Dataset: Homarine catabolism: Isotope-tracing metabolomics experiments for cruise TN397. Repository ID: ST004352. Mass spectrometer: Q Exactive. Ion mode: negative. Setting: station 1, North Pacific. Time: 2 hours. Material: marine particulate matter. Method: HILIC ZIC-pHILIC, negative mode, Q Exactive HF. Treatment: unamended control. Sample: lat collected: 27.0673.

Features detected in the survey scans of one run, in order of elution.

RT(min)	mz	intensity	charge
4.12	237.0893	4.2e4	-
4.13	213.0892	1.0e5	-
4.13	191.0570	6.1e4	-
4.13	228.0889	5.8e4	-
4.13	105.9824	5.6e4	-
4.15	203.0934	7.9e4	-
4.15	169.0514	7.7e4	-
4.15	109.9410	4.5e4	-
4.15	226.9662	4.4e4	-
4.15	249.1775	4.0e4	-
4.18	68.0243	6.5e4	-
4.18	208.1101	5.8e4	-
4.20	204.0887	6.9e4	-
4.20	211.0973	5.3e4	-
4.20	178.0615	5.0e4	-
4.23	134.0460	4.4e4	-
4.24	228.0698	6.3e4	-
4.27	239.1129	4.3e4	-
4.29	114.9351	8.9e4	-
4.29	311.1692	4.7e4	-
4.30	76.9869	3.0e5	-
4.30	74.9927	5.7e4	-
4.30	150.0302	5.4e4	-
4.30	119.0435	4.0e4	-
4.30	149.0543	4.0e4	-
4.32	213.0889	1.0e5	-
4.32	72.9920	1.0e5	-
4.32	93.0448	7.6e4	-
4.32	199.0735	6.8e4	-
4.32	191.0570	6.1e4	-
4.32	96.0444	5.6e4	-
4.32	176.0824	5.6e4	-
4.32	96.0193	4.8e4	-
4.32	151.0506	4.6e4	-
4.33	215.0096	4.2e4	-
4.33	119.0480	4.1e4	-
4.35	194.9056	4.0e4	-
4.35	147.0557	4.0e4	-
4.37	117.0448	5.9e4	-
4.37	107.0491	4.3e4	-
4.38	116.9335	5.3e4	-
4.38	229.0845	4.0e4	-
4.40	172.9574	1.4e5	-
4.40	80.0107	4.0e4	-
4.41	94.0400	1.2e5	-
4.41	249.0982	5.7e4	-
4.41	176.0574	5.4e4	-
4.41	146.0239	4.3e4	-
4.43	214.0815	1.1e5	-
4.43	74.9927	5.8e4	-
4.44	222.9701	4.9e4	-
4.46	61.0272	1.0e5	-
4.47	93.0335	3.8e5	-
4.47	108.0557	2.9e5	-
4.47	84.0192	2.3e5	-
4.47	138.0301	1.3e5	-
4.47	135.0303	1.2e5	-
4.47	94.0036	1.2e5	-
4.47	126.0300	1.0e5	-
4.47	110.0237	8.9e4	-
4.47	213.0892	8.6e4	-
4.47	125.0711	7.4e4	-
4.47	101.0346	7.2e4	-
4.47	112.0143	6.0e4	-
4.47	200.0574	5.9e4	-
4.47	179.0570	5.8e4	-
4.47	137.0712	5.4e4	-
4.47	154.0615	5.2e4	-
4.49	119.0353	1.0e5	-
4.49	61.0368	1.0e5	-
4.49	82.9599	5.8e4	-
4.53	84.0444	8.8e4	-
4.53	88.0393	7.9e4	-
4.53	115.0503	7.2e4	-
4.56	129.0549	5.9e4	-
4.56	91.0389	5.5e4	-
4.58	117.0196	1.1e5	-
4.58	143.0355	8.5e4	-
4.58	137.0460	7.8e4	-
4.61	213.0890	1.1e5	-
4.61	169.0514	1.0e5	-
4.61	201.0779	1.0e5	-
4.61	196.0625	9.0e4	-
4.61	199.1700	8.0e4	-
4.61	199.0735	8.0e4	-
4.61	222.0631	7.3e4	-
4.61	124.9831	6.7e4	-
4.61	93.0277	6.0e4	-
4.61	151.0506	5.2e4	-
4.61	124.0225	4.6e4	-
4.62	211.9464	9.5e4	-
4.62	116.9336	6.9e4	-
4.62	293.1765	5.2e4	-
4.64	156.0560	1.1e5	-
4.64	171.1384	6.8e4	-
4.64	123.9816	4.5e4	-
4.65	62.9842	2.6e5	-
4.65	143.1069	1.6e5	-
4.65	61.0360	1.3e5	-
4.65	201.0891	7.7e4	-
